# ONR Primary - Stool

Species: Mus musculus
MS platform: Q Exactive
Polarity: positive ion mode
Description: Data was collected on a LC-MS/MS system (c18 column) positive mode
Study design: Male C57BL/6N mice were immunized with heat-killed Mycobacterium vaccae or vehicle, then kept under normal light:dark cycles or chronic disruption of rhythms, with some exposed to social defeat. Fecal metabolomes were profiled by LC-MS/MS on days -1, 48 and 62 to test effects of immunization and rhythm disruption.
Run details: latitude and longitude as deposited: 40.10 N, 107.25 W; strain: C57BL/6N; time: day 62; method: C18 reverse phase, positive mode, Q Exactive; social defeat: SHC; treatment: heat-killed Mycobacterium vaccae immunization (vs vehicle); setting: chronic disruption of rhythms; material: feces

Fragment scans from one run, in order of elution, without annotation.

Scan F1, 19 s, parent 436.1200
S (above 30% of base peak): 436.123 | M (5-30%): 72.081	84.045	84.081	92.880	116.107	301.854	408.988 | W (below 5%): 55.941	70.066

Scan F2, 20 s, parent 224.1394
S (above 30% of base peak): 95.060	151.123	178.134	224.141 | M (5-30%): 84.081	87.044	138.055	163.123	165.103	178.087	179.118	180.150	206.081	206.165 | W (below 5%): 72.081	83.061	86.097	96.045	101.060	109.076	110.060	110.071	112.112	122.072	124.039	124.087	130.087	134.060	134.097	139.087	140.071	164.071	178.073	179.082	206.101	207.113

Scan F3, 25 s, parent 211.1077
S (above 30% of base peak): 152.071	193.097	211.106 | M (5-30%): 70.065	84.081	87.044	94.065	96.045	108.045	125.071	126.055	134.060	140.071	151.087	165.102	166.086	166.098	167.081	175.087	184.097	194.044	194.080 | W (below 5%): 82.065	165.064	165.114	166.050	169.097

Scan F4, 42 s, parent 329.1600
S (above 30% of base peak): 329.157 | M (5-30%): 70.065	84.081	100.076	114.092	284.197 | W (below 5%): 72.081	199.146

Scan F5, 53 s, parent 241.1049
S (above 30% of base peak): 241.103 | M (5-30%): 84.081	205.097	223.109 | W (below 5%): 72.081

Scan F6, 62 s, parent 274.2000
S (above 30% of base peak): 274.201 | M (5-30%): 70.060	75.992	84.960	115.970	196.171	256.191	264.019 | W (below 5%): 55.983

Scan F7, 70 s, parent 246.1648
S (above 30% of base peak): 114.066 | M (5-30%): 115.070	246.164 | W (below 5%): 115.063	182.061

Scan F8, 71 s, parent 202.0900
S (above 30% of base peak): 202.086 | M (5-30%): 160.991	179.001	184.006	200.071 | W (below 5%): 72.938	113.964

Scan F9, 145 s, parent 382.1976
S (above 30% of base peak): 336.192	382.195 | M (5-30%): 70.065	84.045	84.081	110.071	249.914	300.172 | W (below 5%): 57.077	130.087	183.115	270.792	318.182

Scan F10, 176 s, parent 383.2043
S (above 30% of base peak): 383.202 | W (below 5%): 62.084	84.081	110.072	149.095	187.996	241.828	302.177	323.101	337.078	365.197

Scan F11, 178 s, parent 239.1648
S (above 30% of base peak): 55.055	69.034	84.081	95.086	119.086	120.903	134.880	143.072	145.101	164.072	175.149	179.107	193.158	194.093	197.098

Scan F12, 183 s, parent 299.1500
S (above 30% of base peak): 299.146 | M (5-30%): 70.066	79.054	84.081	86.097	173.130	225.804	253.195 | W (below 5%): 53.898	82.065

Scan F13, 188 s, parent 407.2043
S (above 30% of base peak): 407.205 | M (5-30%): 84.081	120.081	137.046 | W (below 5%): 201.175

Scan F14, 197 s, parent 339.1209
S (above 30% of base peak): 339.121 | M (5-30%): 84.081 | W (below 5%): 62.943	63.010	81.070	95.086	121.101	123.117	126.956	128.166	276.195	321.169	321.219

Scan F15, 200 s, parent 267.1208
S (above 30% of base peak): 267.120 | M (5-30%): 81.070	84.081	95.086 | W (below 5%): 62.921	67.055	105.070	107.085	114.031	194.906	260.802

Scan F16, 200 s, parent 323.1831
S (above 30% of base peak): 323.186 | M (5-30%): 63.084	69.070	70.880	81.070	84.081	93.070	95.049	95.086	107.086	109.065	109.101	121.101	135.118	149.097	167.107	277.161	305.172

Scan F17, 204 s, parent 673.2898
S (above 30% of base peak): 163.061	204.064	205.072	343.165	344.174	361.118 | M (5-30%): 227.056	228.063	285.159	319.107	329.147	362.122	393.144	501.187	641.258	673.289 | W (below 5%): 83.086	317.124	345.178	502.191	578.615

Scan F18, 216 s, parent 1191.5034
S (above 30% of base peak): 126.022	337.253	462.268 | M (5-30%): 70.096	91.909	208.063	209.133	227.143	319.242	325.077	467.265	475.556	480.277	489.529	742.977	763.590	921.065 | W (below 5%): 83.060

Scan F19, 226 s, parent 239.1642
S (above 30% of base peak): 97.065	113.060	125.060	193.159	221.154	239.161 | M (5-30%): 67.055	79.054	81.070	84.081	95.086	109.102	119.086	123.081	127.112	137.096	155.973	161.133	169.102	183.117	204.999	222.186 | W (below 5%): 91.055

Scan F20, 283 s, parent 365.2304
S (above 30% of base peak): 365.231 | M (5-30%): 121.101	303.193 | W (below 5%): 112.148	133.102	237.801	272.906	347.230	348.287

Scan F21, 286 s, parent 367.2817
S (above 30% of base peak): 367.285 | M (5-30%): 58.066	74.072	81.003	157.146	163.941	289.994

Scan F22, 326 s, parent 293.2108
S (above 30% of base peak): 67.055	81.070	95.086	109.101	151.112	275.201	293.208 | M (5-30%): 55.055	66.976	69.070	71.086	79.054	83.086	93.070	95.049	97.065	97.101	99.081	107.086	109.065	119.086	121.101	123.081	123.117	131.086	133.102	135.117	137.096	145.102	149.097	157.103	159.117	163.112	165.126	179.143	208.008

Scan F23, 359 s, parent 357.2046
S (above 30% of base peak): 357.204 | M (5-30%): 55.015	57.075	95.086	107.086	109.101	137.099	161.133	193.069

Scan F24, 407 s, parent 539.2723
S (above 30% of base peak): 198.975	447.226 | M (5-30%): 78.976	272.209	359.747	435.164	501.380

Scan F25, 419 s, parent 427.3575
S (above 30% of base peak): 81.070	95.086	107.086	109.101	121.101	123.117	133.101	135.117	147.118	151.076	161.133	173.133	175.148	177.164	189.164	203.179	369.281	409.348	427.361 | M (5-30%): 69.070	83.086	85.029	93.070	105.070	119.086	145.102	149.133	159.117	163.148	187.148	191.180	193.159	201.164	217.195	219.175	231.211

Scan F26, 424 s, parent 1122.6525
S (above 30% of base peak): 185.093	256.129	341.181 | M (5-30%): 58.066	91.057	385.339	435.245	454.266	627.103	694.682	752.678

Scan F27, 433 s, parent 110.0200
S (above 30% of base peak): 87.004 | M (5-30%): 67.055	72.938	77.999	90.948	96.009

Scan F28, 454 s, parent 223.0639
S (above 30% of base peak): 223.064 | M (5-30%): 91.058	116.152	199.881	209.013

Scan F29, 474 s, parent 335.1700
S (above 30% of base peak): 333.151	335.167 | M (5-30%): 331.136 | W (below 5%): 50.996	66.073	66.999	72.937	81.070	90.077	90.948	106.140	118.131	144.995	237.058	255.067	283.115	327.969

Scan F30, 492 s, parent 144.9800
S (above 30% of base peak): 121.966 | M (5-30%): 62.929	103.956 | W (below 5%): 144.982

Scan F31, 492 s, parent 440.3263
S (above 30% of base peak): 440.327 | M (5-30%): 158.034	305.281 | W (below 5%): 60.091	79.903

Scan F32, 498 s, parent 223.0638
S (above 30% of base peak): 223.064 | M (5-30%): 91.057	207.032	209.010 | W (below 5%): 56.003	210.991

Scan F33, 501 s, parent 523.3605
S (above 30% of base peak): 211.094	313.272	523.361 | M (5-30%): 51.036	53.012	56.900	57.070	69.081	162.027	291.212

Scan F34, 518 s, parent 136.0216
S (above 30% of base peak): 136.022 | M (5-30%): 94.900	109.076

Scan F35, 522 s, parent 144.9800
S (above 30% of base peak): 121.966 | M (5-30%): 62.930	103.956 | W (below 5%): 144.982

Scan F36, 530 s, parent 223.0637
S (above 30% of base peak): 223.064 | M (5-30%): 91.058	207.034	209.012 | W (below 5%): 68.054	73.047

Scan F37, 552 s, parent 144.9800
S (above 30% of base peak): 121.966 | M (5-30%): 62.929	103.956 | W (below 5%): 144.982

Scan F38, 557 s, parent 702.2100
S (above 30% of base peak): 73.047	91.058	223.064	225.043	285.010	299.062	355.071	359.029 | M (5-30%): 149.045	167.056	268.979	281.050	371.101	373.080	429.088 | W (below 5%): 66.969	71.990	182.232	200.146	264.061	283.033	324.987	349.132	385.079	502.674	519.688

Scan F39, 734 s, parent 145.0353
S (above 30% of base peak): 121.966	122.019 | M (5-30%): 62.930	84.960	97.008	103.955 | W (below 5%): 102.970	140.030

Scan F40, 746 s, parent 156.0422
S (above 30% of base peak): 72.938	113.964	131.975	156.042 | M (5-30%): 57.981	74.097	90.948	114.966	115.965	142.967
